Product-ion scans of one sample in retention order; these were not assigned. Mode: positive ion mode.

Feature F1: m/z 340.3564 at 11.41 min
340.356 999
338.104 127
338.343 74
102.087 50
338.205 37
192.074 35
125.093 34
158.148 29

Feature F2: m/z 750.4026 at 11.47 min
709.382 999
711.381 542
710.384 478
712.383 240
713.383 37
695.346 34
748.533 33
693.350 31

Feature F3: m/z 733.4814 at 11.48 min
733.488 999
279.088 195
561.341 142
673.468 142
731.526 86
297.095 72
184.075 69
617.393 68
621.363 65
562.344 63
730.532 59
207.101 52
233.083 51
187.079 50
261.075 49
251.090 48
674.466 46
235.095 44
239.092 44
449.219 40
237.077 38
622.355 36
675.470 36
618.388 34
298.098 33
189.093 27
252.102 25
445.254 25
129.074 24
159.081 24
231.078 23
161.095 23
375.158 23
218.084 21
264.273 20
289.150 20

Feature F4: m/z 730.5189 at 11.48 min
730.523 999
279.088 844
673.468 695
235.094 479
728.504 436
207.100 421
353.166 345
233.082 327
727.555 304
621.362 299
674.463 299
618.404 292
561.335 284
617.400 284
297.097 279
262.085 226
505.281 215
562.341 215
293.177 200
208.104 193
280.090 193
675.468 193
251.096 180
619.390 180
261.076 172
187.075 162
184.074 160
712.566 155
152.035 152
345.236 152
622.364 152
129.069 150
218.092 150
189.090 147
597.434 147
686.428 147

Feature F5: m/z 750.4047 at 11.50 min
709.381 999
711.381 540
710.383 459
712.382 189
693.347 50
713.381 38

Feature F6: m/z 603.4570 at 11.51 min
603.457 999
601.467 61
531.404 52
193.040 51
320.251 51
337.113 51
375.252 47
601.559 40
319.220 38
600.480 38
543.304 34
533.404 33

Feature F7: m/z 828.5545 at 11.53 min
828.562 999
294.276 226
334.161 200
553.385 184
374.160 163
770.556 152
288.152 146
768.527 138
825.552 123
277.112 102
316.151 101
656.420 101
257.173 99
717.446 99
769.545 99
825.747 97
282.150 87
561.419 87
282.277 84
825.585 83
826.538 83
145.096 80
262.211 80
295.118 77
328.153 77
302.185 76
335.166 76
826.132 75
295.288 73
773.500 70
184.069 68
824.498 68
346.160 65
670.638 63
348.109 62
249.108 61

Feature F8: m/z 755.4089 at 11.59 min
711.380 999
712.381 483
710.383 346
713.383 119
695.349 46
714.389 31

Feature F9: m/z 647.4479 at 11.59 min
647.452 999
535.326 221
536.331 92
347.178 77
441.293 62
423.202 51
537.334 37
591.393 34
147.118 28
645.501 25
291.116 23
442.300 23
425.207 22
479.263 21
424.196 20
403.248 20
189.165 18
385.234 18
348.189 18
292.120 17
350.197 17
589.444 17
276.168 17
286.136 16
190.123 15
244.137 15
461.253 15
644.486 14
235.143 14
386.233 14
223.090 14
405.187 13
235.052 12
367.138 12
213.074 12
188.105 12

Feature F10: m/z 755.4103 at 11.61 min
711.382 999
712.385 485
710.385 307
713.387 136
695.350 59
696.348 34
714.386 32

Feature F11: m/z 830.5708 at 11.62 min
830.570 999
828.556 231
309.277 174
770.542 123
659.440 112
295.112 110
242.154 106
710.534 104
334.163 101
658.421 81
670.625 78
352.181 76
262.180 72
122.096 71
316.154 71
288.155 70
335.169 67
517.381 67
231.113 60
350.155 58
391.285 56
718.436 56
771.551 55
827.352 54
278.109 53
305.166 50
306.170 50
328.157 49
269.270 47
658.469 44
374.164 43
307.172 38
709.368 38
277.095 37
828.701 37
656.399 36

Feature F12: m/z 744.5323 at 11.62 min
709.377 999
744.538 112
251.092 109
693.344 70
742.516 59
269.103 39
205.087 35
575.351 32

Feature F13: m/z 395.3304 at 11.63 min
395.331 999
393.205 155
271.207 100
377.134 72
107.046 68
241.203 54

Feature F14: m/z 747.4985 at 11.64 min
709.383 999
710.386 292
711.382 221
747.502 45
693.348 33

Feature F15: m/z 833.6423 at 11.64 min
833.649 999
830.572 253
831.579 213
295.115 88
334.169 70
670.642 59
771.579 59
659.427 53
718.452 52
770.536 51
288.141 41
277.105 38
798.618 38
330.230 38
583.883 38
829.576 35
184.080 34
239.091 34
309.283 31
310.287 31
306.166 30
337.132 30
598.403 28
641.432 27
830.698 27
663.472 25
672.649 25
468.309 22
671.662 22

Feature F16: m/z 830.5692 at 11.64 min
830.577 999
295.114 310
309.279 298
334.170 280
658.424 249
828.557 239
316.155 208
277.112 167
670.629 163
828.709 162
671.632 160
332.144 151
288.151 141
475.057 138
251.238 132
338.230 117
335.162 107
826.544 105
314.145 101
768.529 101
349.279 98
298.158 96
260.157 89
274.156 88
233.112 81
711.519 79
827.675 79
827.521 77
184.076 76
770.557 76
773.518 76
827.777 76
647.479 74
771.557 74
486.276 72
622.428 72

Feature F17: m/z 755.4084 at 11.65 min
711.382 999
712.383 533
710.384 370
713.386 165
695.348 43
714.389 31

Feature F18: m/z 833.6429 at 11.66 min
833.650 999
830.572 114
277.110 99
831.578 59
295.117 59
159.138 29
335.167 28
670.648 28
249.116 27
316.150 23
764.548 22
235.117 22
652.621 22
268.272 20
715.528 20
672.646 20
775.536 20
830.671 20
312.343 19
684.968 19
829.588 19
598.409 19
770.562 19
334.170 18
248.146 18
310.266 18
319.235 18
621.389 16
270.152 15
309.281 15
353.179 14
468.372 14
771.547 14
184.073 14
374.155 14
635.463 14

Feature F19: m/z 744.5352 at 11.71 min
709.380 999
744.543 748
251.093 274
269.103 224
687.483 186
632.420 126
205.085 113
233.081 112
270.106 101
262.144 100
742.524 100
684.514 95
575.364 94
515.331 86
308.151 74
693.364 74
572.387 64
627.464 62
189.094 60
252.096 57
685.529 56
264.262 55
463.234 55
184.075 50
630.388 46
573.400 45
458.246 44
563.504 43
463.281 42
653.311 42
576.362 41
631.418 41
206.092 40
709.036 40
348.139 39
223.098 38

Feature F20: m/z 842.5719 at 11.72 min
842.577 999
346.167 364
671.432 170
782.547 139
318.165 128
282.153 121
730.443 110
300.158 90
761.637 89
401.272 87
347.176 85
364.170 84
840.612 84
309.146 76
670.433 76
264.132 68
272.173 66
328.158 63
783.542 59
365.192 54
319.174 47
783.691 47
839.509 44

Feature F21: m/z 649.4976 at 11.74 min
649.502 999
647.452 672
365.268 145
536.337 119
475.300 117
337.236 102
535.327 75
211.056 57
337.118 55
363.181 54
646.530 53
366.266 52
403.255 51
137.057 48
582.896 48
587.421 48
189.165 43
347.174 40
393.261 39
599.547 38
421.288 37
447.304 36
361.199 35
476.299 33
165.058 32

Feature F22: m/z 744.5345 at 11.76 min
744.541 999
709.384 758
251.093 672
205.087 210
252.094 168
687.483 156
463.217 148
269.109 147
742.536 135
684.520 132
308.145 120
633.417 111
233.106 102
632.411 101
280.156 98
311.111 91
233.081 89
400.247 89
685.531 89
234.089 87
631.388 84
126.131 73
682.510 73
575.359 72
262.143 71
105.069 70
518.274 70
265.181 67
381.230 67
184.077 65
187.071 65
460.337 65
246.879 63
285.197 63
309.160 62
741.570 60

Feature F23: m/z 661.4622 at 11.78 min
661.465 999
225.076 229
549.339 131
489.319 123
207.067 83
658.501 82
550.343 77
659.501 73
601.441 72
437.214 64
377.191 59
179.070 58
490.319 35
602.454 33
197.080 31
546.376 29
438.214 25
547.376 25
226.080 22
265.067 21
161.060 21
378.193 20
419.198 16
133.068 15
243.083 15
551.344 15
228.082 14
433.248 14
190.055 13
331.194 12
208.068 12
225.126 11
435.244 11
251.086 10
659.426 9
80.093 9

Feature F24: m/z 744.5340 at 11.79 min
251.092 999
744.535 818
709.380 457
205.088 214
233.079 151
687.478 148
269.101 133
184.071 125
463.247 124
575.353 122
684.512 110
632.413 101
572.384 95
252.094 92
695.195 89
742.532 81
177.088 80
311.115 74
133.103 70
441.249 68
681.908 66
177.055 65
189.089 65
740.557 65
159.079 64
553.374 61
161.096 60
223.093 60
633.406 59
308.148 57
661.486 51
741.470 51
554.375 50
683.514 48
636.380 47
207.096 46

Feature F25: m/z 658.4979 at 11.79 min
225.076 999
658.499 750
549.338 574
656.483 361
601.444 326
207.066 299
489.320 284
377.194 229
226.079 207
546.374 200
467.331 192
179.071 190
189.052 168
550.337 155
437.214 154
197.082 149
602.446 141
544.354 113
434.249 110
161.061 101
151.073 99
133.062 91
243.083 84
265.066 82
378.199 69
432.233 63
547.378 63
355.212 59
208.076 52
488.307 52
148.047 51
163.075 49
468.346 49
370.233 46
403.285 45
244.089 44

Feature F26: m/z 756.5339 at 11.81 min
756.532 999
320.146 311
711.368 221
281.052 151
712.374 146
299.062 105
644.403 102
149.044 97
256.137 92
503.106 92
584.385 92
696.507 91
302.139 85
246.148 80
713.384 79
221.084 77
429.075 74
300.059 70
697.526 69
532.271 66
753.554 65
472.268 59
285.012 57
416.036 55
301.053 54
504.104 54
147.063 54
417.018 54
360.020 53
228.162 48
415.034 48
240.098 47
292.151 47
225.041 45
239.097 45
228.138 44

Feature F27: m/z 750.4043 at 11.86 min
709.382 999
711.382 707
710.385 376
748.534 340
712.387 226
688.516 144
747.495 136
713.392 91
256.132 79
320.149 75
321.152 68
320.004 63
450.288 58
693.363 57
274.143 57
700.458 57
689.519 56
577.406 55
388.346 54
675.542 54
182.084 53
408.306 52
554.415 52
515.334 49
704.451 49
746.518 48
653.341 44
442.285 41
695.365 41
252.089 40
184.083 40
591.407 40
694.346 40
696.522 39
609.506 38
562.403 37

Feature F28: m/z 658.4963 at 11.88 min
225.077 999
658.502 523
656.489 323
207.066 310
489.317 269
549.341 260
437.219 246
547.376 240
601.444 221
226.081 157
546.379 150
377.191 148
179.070 141
655.514 135
197.083 114
550.340 95
656.410 95
432.231 94
181.083 79
434.256 77
161.057 77
490.316 76
151.076 70
338.209 68
545.376 66
293.170 65
544.355 61
139.078 60
378.193 60
467.335 59
602.447 59
56.977 54
445.341 53
337.200 51
137.095 50
488.358 50

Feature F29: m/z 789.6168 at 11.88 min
789.622 999
184.073 217
786.587 100
785.547 79
139.120 77
744.129 69
348.150 68
549.370 62
787.491 56
628.596 55
787.553 48

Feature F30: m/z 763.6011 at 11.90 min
763.602 999
760.577 144
184.074 118
761.556 116
247.096 97
761.501 85
150.044 80
348.390 75
760.207 69
107.081 68
759.569 68
233.082 66
347.985 65
295.199 60
589.758 60
118.089 59
303.062 59
701.507 58
265.102 49
309.270 40

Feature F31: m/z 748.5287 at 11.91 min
709.380 999
710.381 478
711.376 361
748.537 176
712.381 163
653.338 83
687.464 80
694.357 78
361.261 77
306.165 74
693.345 70
274.144 66
745.605 66
562.402 63
320.143 60
746.500 60
575.538 58
233.090 57
689.520 55
745.529 53
709.271 51
442.270 50
576.386 50
506.354 46

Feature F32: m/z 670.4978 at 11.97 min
670.502 999
558.375 200
559.380 131
446.247 112
428.242 53
193.120 51
447.252 47
629.386 40
136.071 37
654.626 36
624.381 35
560.388 31
335.122 27
283.283 25
668.590 25

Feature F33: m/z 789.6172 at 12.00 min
789.622 999
184.071 59
251.777 16
99.087 14
786.623 13
309.289 13
146.120 12
787.585 12
786.542 11
646.523 10
517.259 10
285.242 9

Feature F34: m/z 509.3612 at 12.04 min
509.364 999
123.116 95
507.323 91
126.059 75
364.700 70
503.833 62
142.936 61
507.491 50
507.243 49
507.435 49
350.825 47

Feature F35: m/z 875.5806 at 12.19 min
875.585 999
872.619 486
323.116 425
873.625 350
305.106 320
362.159 210
815.555 209
277.108 187
816.554 182
812.600 150
287.089 145
324.113 136
813.598 133
213.091 123
704.441 112
259.098 105
763.445 105
261.106 103
761.497 94
764.455 93
701.482 92
288.095 90
247.254 85
249.152 82
871.588 82
461.241 81
433.323 80
767.184 78
287.130 77
318.144 77
363.163 77
249.111 76
183.800 75
488.291 75
630.390 75
700.467 73

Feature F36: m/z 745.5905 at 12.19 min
745.592 999
709.379 170
743.559 81
742.568 63
508.680 56
487.356 45
184.071 44
741.595 44

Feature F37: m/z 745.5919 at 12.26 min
745.597 999
709.382 49
742.996 20
743.588 18
741.528 12
678.543 11
310.291 10
743.738 10
184.070 10
741.635 9
677.537 9
359.260 9
710.390 9
743.352 8
487.336 8

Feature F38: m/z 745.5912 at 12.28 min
745.591 999
709.379 30
184.077 19
743.416 16
274.275 15
272.260 12
678.530 11
710.373 9
677.525 8
742.714 8
679.549 8

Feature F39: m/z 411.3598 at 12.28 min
411.361 999
141.068 79
409.284 75
409.228 70
147.116 69
175.112 67
163.146 60
135.117 57
380.956 54
137.130 53
238.175 53
145.104 51
130.081 45
197.133 39
303.265 37

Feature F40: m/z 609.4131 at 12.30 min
609.413 999
606.421 39
441.225 39
369.202 27
607.481 24
323.175 22
607.424 21
442.227 19
606.610 18
239.096 16
607.267 16
285.003 15

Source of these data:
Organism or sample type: Tunicata
Mass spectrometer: Bruker Maxis qTOF
Preparation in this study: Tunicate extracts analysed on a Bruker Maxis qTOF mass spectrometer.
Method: Bruker Maxis qTOF
Material: tunicate extract
Setting: South Africa marine collection
Dataset: South African Tunicate Collection
Accession: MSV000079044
